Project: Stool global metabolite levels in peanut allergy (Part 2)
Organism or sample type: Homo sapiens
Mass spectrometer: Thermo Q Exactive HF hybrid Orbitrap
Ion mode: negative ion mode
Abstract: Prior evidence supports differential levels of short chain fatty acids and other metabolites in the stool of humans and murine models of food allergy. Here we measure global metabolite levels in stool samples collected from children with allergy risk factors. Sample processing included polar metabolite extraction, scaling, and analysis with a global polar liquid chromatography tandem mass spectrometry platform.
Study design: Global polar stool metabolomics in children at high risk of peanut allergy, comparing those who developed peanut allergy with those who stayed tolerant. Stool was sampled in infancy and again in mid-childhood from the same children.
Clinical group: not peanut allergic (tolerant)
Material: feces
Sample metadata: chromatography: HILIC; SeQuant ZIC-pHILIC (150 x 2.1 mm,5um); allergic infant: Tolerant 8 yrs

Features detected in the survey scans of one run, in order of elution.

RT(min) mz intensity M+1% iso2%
4.96 127.0757 7.0e4 - -
4.96 187.0247 6.9e4 - -
4.96 186.0769 6.2e4 - -
4.96 115.0390 5.1e4 - -
4.96 95.9791 5.1e4 - -
4.96 141.0546 4.2e4 - -
4.98 102.0631 1.7e5 - -
4.98 130.0866 1.4e5 - -
4.98 199.0606 9.0e4 - -
4.98 211.0467 8.3e4 - -
4.98 153.0857 7.3e4 - -
4.98 126.0553 5.1e4 - -
4.98 121.0120 5.0e4 - -
4.98 93.0000 4.5e4 - -
5.01 229.0805 2.8e5 25 -
5.01 83.0240 8.6e4 - -
5.01 200.0558 5.9e4 - -
5.01 209.0926 5.9e4 - -
5.01 90.9702 5.7e4 - -
5.01 88.0395 5.5e4 - -
5.01 122.0525 5.3e4 - -
5.03 161.0813 1.1e5 - -
5.03 183.1016 7.7e4 - -
5.03 243.1232 5.8e4 - -
5.05 135.0445 1.6e5 - -
5.05 121.0648 1.3e5 - -
5.05 380.1824 1.0e5 - -
5.05 140.0818 8.2e4 - -
5.05 233.0663 7.8e4 - -
5.05 142.0325 7.6e4 - -
5.05 308.0235 7.5e4 - -
5.05 86.3692 7.5e4 - -
5.05 284.2672 7.4e4 - -
5.05 239.0922 7.2e4 - -
5.05 137.0577 7.0e4 - -
5.05 92.0205 6.3e4 - -
5.08 244.0223 2.4e5 - -
5.08 265.1192 2.0e5 - -
5.08 220.0610 1.6e5 - -
5.08 195.0655 1.0e5 - -
5.08 107.8875 7.4e4 - -
5.08 336.1564 4.2e4 - -
5.08 77.7456 3.9e4 - -
5.09 144.9747 2.4e5 - -
5.09 350.1718 1.4e5 - -
5.09 91.0388 9.4e4 - -
5.09 155.0454 9.1e4 - -
5.09 363.1085 9.0e4 - -
5.09 213.1241 8.8e4 - -
5.09 203.0554 8.5e4 - -
5.09 96.9686 8.4e4 - -
5.09 87.1013 7.4e4 - -
5.09 261.0873 6.3e4 - -
5.09 413.0910 4.8e4 - -
5.12 138.0550 1.5e5 - -
5.12 115.0754 1.5e5 - -
5.12 211.0606 9.3e4 - -
5.14 296.6166 1.6e5 - -
5.14 150.0966 1.6e5 - -
5.14 122.0234 1.2e5 - -
5.14 221.0757 9.5e4 - -
5.14 300.3540 7.6e4 - -
5.14 303.1753 4.7e4 - -
5.14 121.7931 4.1e4 - -
5.14 194.0122 4.1e4 - -
5.16 87.0138 2.8e5 - -
5.16 145.0498 4.8e4 - -
5.19 125.0349 1.9e5 - -
5.19 93.0336 1.5e5 - -
5.19 129.0296 1.1e5 - -
5.19 140.0822 9.4e4 - -
5.19 77.7574 4.9e4 - -
5.19 244.5244 4.7e4 - -
5.21 117.0548 2.4e5 - -
5.21 181.0501 2.1e5 - -
5.21 253.1302 2.1e5 - -
5.21 235.0723 1.4e5 - -
5.21 74.9896 5.3e4 - -
5.21 138.0187 4.8e4 - -
5.23 119.0490 2.3e5 - -
5.23 193.9943 2.3e5 - -
5.23 130.0866 1.5e5 - -
5.23 227.1035 1.0e5 - -
5.23 128.0344 4.9e4 - -
5.23 107.8826 4.8e4 - -
5.23 187.0364 4.8e4 - -
5.23 77.7457 4.6e4 - -
5.23 147.0654 4.6e4 - -
5.25 106.0400 2.4e5 - -
5.25 166.0535 2.1e5 - -
5.25 144.0654 1.7e5 - -
5.25 175.0966 1.7e5 - -
5.25 87.2218 1.5e5 - -
5.25 96.2295 1.2e5 - -
5.25 86.3655 1.1e5 - -
5.25 122.0525 9.5e4 - -
5.25 233.6029 6.2e4 - -
5.25 143.0340 5.9e4 - -
5.25 77.9468 5.2e4 - -
5.25 77.7692 5.1e4 - -
5.25 84.8641 4.0e4 - -
5.27 100.9846 2.6e5 - -
5.27 178.0463 2.3e5 - -
5.27 138.0554 2.2e5 - -
5.27 169.0168 2.1e5 - -
5.27 227.1393 1.9e5 - -
5.27 175.0972 1.7e5 - -
5.27 269.0665 1.3e5 - -
5.27 207.0768 4.6e4 - -
5.27 129.0548 4.5e4 - -
5.27 214.0714 4.5e4 - -
5.27 70.6982 4.4e4 - -
5.27 76.9628 4.3e4 - -
5.29 262.5787 2.2e5 - -
5.29 329.0809 1.8e5 - -
5.29 171.1382 1.6e5 - -
5.29 157.1226 1.5e5 - -
5.29 241.1077 1.4e5 - -
5.29 202.0720 1.3e5 - -
5.29 80.0106 1.3e5 - -
5.29 115.0754 1.2e5 - -
5.29 172.0606 6.6e4 - -
5.29 195.0291 6.3e4 - -
5.29 193.0499 5.6e4 - -
5.29 77.9453 5.4e4 - -
5.29 77.7705 5.2e4 - -
5.29 77.7258 5.1e4 - -
5.29 241.0713 5.1e4 - -
5.29 77.6720 4.8e4 - -
5.29 261.0880 4.8e4 - -
5.29 99.0442 4.7e4 - -
5.29 279.2324 4.7e4 - -
5.29 77.6682 4.6e4 - -
5.29 77.7930 4.6e4 - -
5.29 217.0712 4.5e4 - -
5.29 77.7112 4.4e4 - -
5.29 77.8261 4.4e4 - -
5.29 77.7205 4.3e4 - -
5.29 77.6842 4.2e4 - -
5.29 84.9187 4.0e4 - -
5.29 81.1812 4.0e4 - -
5.29 81.2194 4.0e4 - -
5.31 261.5775 2.9e5 - -
5.31 185.0641 1.6e5 - -
5.31 332.1825 1.5e5 - -
5.31 133.0496 1.2e5 - -
5.31 107.8849 9.6e4 - -
5.31 289.1654 5.9e4 - -
5.31 184.4895 5.5e4 - -
5.31 159.0731 5.4e4 - -
5.31 138.5722 4.6e4 - -
5.31 107.8887 4.3e4 - -
5.31 247.0821 3.9e4 - -
5.33 367.2121 1.6e5 - -
5.33 278.5922 1.4e5 - -
5.33 133.9906 1.3e5 - -
5.33 135.0437 1.1e5 - -
5.33 112.0395 9.9e4 - -
5.33 301.2019 9.8e4 - -
5.33 240.5837 8.9e4 - -
5.33 121.7890 5.6e4 - -
5.33 84.9543 4.6e4 - -
5.33 84.8561 4.4e4 - -
5.35 172.1097 1.9e5 - -
5.35 271.0820 5.3e4 - -
5.35 190.0536 4.6e4 - -
5.35 123.0265 4.1e4 - -
5.37 121.0284 1.3e5 - -
5.37 202.0715 1.3e5 - -
5.37 114.9352 9.7e4 - -
5.37 121.7920 9.4e4 - -
5.37 228.0332 5.7e4 - -
5.37 140.0708 4.4e4 - -
5.39 143.1070 2.6e5 - -
5.39 144.0659 2.1e5 - -
5.39 241.1079 1.9e5 - -
5.39 265.1079 1.6e5 - -
5.39 272.1614 1.5e5 - -
5.39 224.1035 1.4e5 - -
5.39 345.2279 1.3e5 - -
5.39 292.1302 1.2e5 - -
5.39 138.0189 1.2e5 - -
5.39 88.0391 1.2e5 - -
5.39 85.0284 1.1e5 - -
5.39 241.9762 1.1e5 - -
5.39 490.2296 1.0e5 - -
5.39 419.1346 1.0e5 - -
5.39 333.1343 1.0e5 - -
5.39 262.0790 9.4e4 - -
5.39 187.0369 8.3e4 - -
5.39 90.9698 4.7e4 - -
5.39 77.7465 4.4e4 - -
5.41 212.0558 1.7e5 - -
5.41 171.0383 1.6e5 - -
5.41 133.9910 1.5e5 - -
5.41 243.6161 1.2e5 - -
5.41 367.1623 1.0e5 - -
5.41 91.0542 9.5e4 - -
5.41 77.9464 9.5e4 - -
5.41 86.3666 9.5e4 - -
5.41 70.6993 9.4e4 - -
5.41 338.1834 9.0e4 - -
5.41 197.0450 9.0e4 - -
5.41 125.0346 8.9e4 - -
5.41 92.0204 8.3e4 - -
5.41 101.0413 7.6e4 - -
5.41 116.0707 7.3e4 - -
5.43 227.0668 1.4e5 - -
5.43 227.9964 1.3e5 - -
5.43 211.0719 1.2e5 - -
5.43 102.0632 1.1e5 - -
5.43 242.0488 8.0e4 - -
5.45 167.0342 2.2e5 - -
5.45 329.1827 1.9e5 - -
5.45 173.0450 1.7e5 - -
5.45 185.0673 1.7e5 - -
5.45 138.0554 1.4e5 - -
5.45 229.0712 1.1e5 - -
5.45 167.0616 8.9e4 - -
5.45 156.0658 8.8e4 - -
5.45 126.9514 7.5e4 - -
5.45 178.5482 7.5e4 - -
5.45 213.0875 6.6e4 - -
5.45 121.7891 4.6e4 - -
5.47 328.0857 2.0e5 - -
5.47 350.1716 1.6e5 - -
5.47 123.0273 1.5e5 - -
5.47 251.1035 1.3e5 - -
5.47 153.0297 1.1e5 - -
5.47 250.9687 8.1e4 - -
5.47 175.0238 7.7e4 - -
5.47 177.0398 7.2e4 - -
5.47 109.0395 7.2e4 - -
5.47 259.0821 6.6e4 - -
5.47 171.0657 6.4e4 - -
5.47 165.5594 6.3e4 - -
5.47 217.1076 6.0e4 - -
5.47 235.1698 5.9e4 - -
5.47 164.5527 5.9e4 - -
5.47 256.1190 5.8e4 - -
5.47 284.1251 5.6e4 - -
5.47 225.0593 5.4e4 - -
5.47 122.0479 5.3e4 - -
5.50 281.0819 9.3e4 - -
5.50 357.1008 6.9e4 - -
5.50 219.1231 5.8e4 - -
5.50 183.1020 5.6e4 - -
5.50 289.0928 5.4e4 - -
5.50 119.0164 5.2e4 - -
5.50 427.1942 4.5e4 - -
5.52 126.9522 1.9e5 - -
5.52 143.1069 1.7e5 - -
5.52 258.0479 1.0e5 - -
5.52 121.9994 5.8e4 - -
5.52 95.9790 5.0e4 - -
5.52 281.1026 4.7e4 - -
5.52 206.0123 4.5e4 - -
5.52 154.0138 4.2e4 - -
5.54 117.0549 1.0e5 - -
5.54 246.1344 6.3e4 - -
5.54 123.9011 6.0e4 - -
5.54 174.0764 5.9e4 - -
5.54 80.0106 5.3e4 - -
5.54 145.0498 5.0e4 - -
5.54 251.0768 4.3e4 - -
5.54 195.0656 4.2e4 - -
5.54 240.0985 4.2e4 - -
5.54 482.2254 4.0e4 - -
5.56 144.0660 1.6e5 - -
5.56 144.9746 1.5e5 - -
5.56 158.0451 1.3e5 - -
5.56 121.0288 1.1e5 - -
5.56 212.0016 1.1e5 - -
5.56 191.0536 8.7e4 - -
5.56 116.0708 7.4e4 - -
5.56 222.0438 5.9e4 - -
5.56 98.0236 5.5e4 - -
5.56 226.0712 5.2e4 - -
5.56 91.0387 5.0e4 - -
5.56 195.5871 4.2e4 - -
5.56 341.1826 4.1e4 - -
5.59 130.0867 1.5e5 - -
5.59 178.5945 5.0e4 - -
5.59 223.0065 4.3e4 - -
5.59 170.0453 4.1e4 - -
5.59 195.0766 4.1e4 - -
5.59 203.1283 4.1e4 - -
5.61 115.0388 7.5e4 - -
5.61 241.0207 5.3e4 - -
5.61 143.0341 5.2e4 - -
5.61 113.0234 4.5e4 - -
5.64 255.0884 2.0e5 - -
5.64 143.1071 1.7e5 - -
5.64 362.0774 1.5e5 - -
5.64 219.0805 9.6e4 - -
5.64 271.6254 8.9e4 32 -
5.64 392.1827 7.1e4 - -
5.64 319.0490 6.4e4 - -
5.64 114.5693 5.8e4 - -
5.64 325.0858 5.0e4 - -
5.64 216.0872 4.7e4 - -
5.64 123.9014 4.3e4 - -
5.64 210.0846 4.2e4 - -
5.66 124.0394 6.5e4 - -
5.66 213.0883 5.5e4 - -
5.66 101.0780 4.8e4 - -
5.66 96.9687 4.3e4 - -
5.66 171.0293 4.1e4 - -
5.68 115.0392 1.5e5 - -
5.68 392.1154 6.5e4 - -
5.70 171.1018 5.5e4 - -
5.70 90.9702 4.3e4 - -
5.70 74.9898 4.2e4 - -
5.72 363.1772 6.2e4 - -
5.72 167.0456 4.9e4 - -
5.72 129.0548 4.0e4 - -
5.74 185.0449 1.1e5 - -
5.74 171.5403 8.7e4 - -
5.74 125.0349 7.5e4 - -
5.74 252.0510 5.8e4 - -
5.74 126.9964 5.3e4 - -
5.74 277.1188 4.6e4 - -
5.74 303.0718 4.1e4 - -
5.76 116.0708 7.8e4 - -
5.76 167.0344 5.8e4 - -
5.76 159.0485 4.5e4 - -
5.76 91.0388 4.2e4 - -
5.76 100.0395 4.1e4 - -
5.78 343.0854 1.0e5 23 -
5.78 143.0344 7.1e4 - -
5.78 111.0398 7.0e4 - -
5.78 135.0445 6.7e4 - -
5.78 257.0775 4.6e4 - -
5.78 196.0489 4.1e4 - -
5.81 87.0585 2.1e5 - -
5.81 222.0767 1.3e5 - -
5.81 213.0626 9.4e4 - -
5.81 165.0925 8.1e4 - -
5.83 188.0924 2.6e5 9 -
5.83 115.0392 1.9e5 - -
5.83 124.0396 7.4e4 - -
5.83 195.0022 7.3e4 - -
5.83 201.0401 6.8e4 - -
5.83 174.0770 5.8e4 - -
5.83 129.0548 4.9e4 - -
5.83 241.0211 4.4e4 - -
5.83 200.0919 4.3e4 - -
5.85 267.1462 1.5e5 - -
5.85 87.0076 4.2e4 - -
5.87 231.0506 1.5e5 - -
5.87 147.0656 1.2e5 - -
5.87 178.5949 1.0e5 - -
5.87 229.1079 9.2e4 - -
5.87 487.2371 7.2e4 - -
5.87 228.0873 5.3e4 - -
5.87 204.0871 5.1e4 - -
5.87 138.0190 4.5e4 - -
5.89 214.0717 2.2e5 - -
5.89 112.0396 5.1e4 - -
5.89 134.0462 5.0e4 - -
5.89 111.0406 4.4e4 - -
5.89 233.0670 4.3e4 - -
5.89 105.0006 4.1e4 - -
5.91 358.1982 1.6e5 18 -
5.91 226.0717 1.3e5 - -
5.91 116.0709 7.7e4 - -
5.91 417.1590 7.5e4 26 -
5.91 166.0446 5.7e4 - -
5.91 278.1144 5.6e4 - -
5.91 191.5519 4.5e4 - -
5.91 183.0657 4.4e4 - -
5.94 159.0487 5.4e4 - -
5.94 114.5694 5.0e4 - -
5.94 234.0978 4.5e4 - -
5.94 202.5947 3.9e4 - -
5.94 289.1597 3.9e4 - -
5.97 182.0454 2.4e5 - -
5.97 152.0347 1.6e5 - -
5.97 158.0817 1.5e5 - -
5.97 188.0348 1.1e5 - -
5.97 185.0453 1.0e5 - -
5.97 113.0598 8.8e4 - -
5.97 257.0664 7.1e4 - -
5.97 136.0190 5.4e4 - -
5.97 91.0391 4.5e4 - -
5.97 102.0632 4.3e4 - -
5.97 132.0658 4.2e4 - -
5.99 166.0538 2.3e5 - -
5.99 160.0610 2.0e5 - -
5.99 144.9748 1.8e5 - -
5.99 121.0287 1.2e5 - -
5.99 113.0235 1.1e5 - -
5.99 115.0756 1.0e5 - -
5.99 124.0397 6.9e4 - -
5.99 188.1114 6.7e4 - -
5.99 178.0503 6.1e4 - -
5.99 200.0923 6.1e4 - -
5.99 206.0491 5.3e4 - -
5.99 163.0395 5.0e4 - -
5.99 168.0660 4.7e4 - -
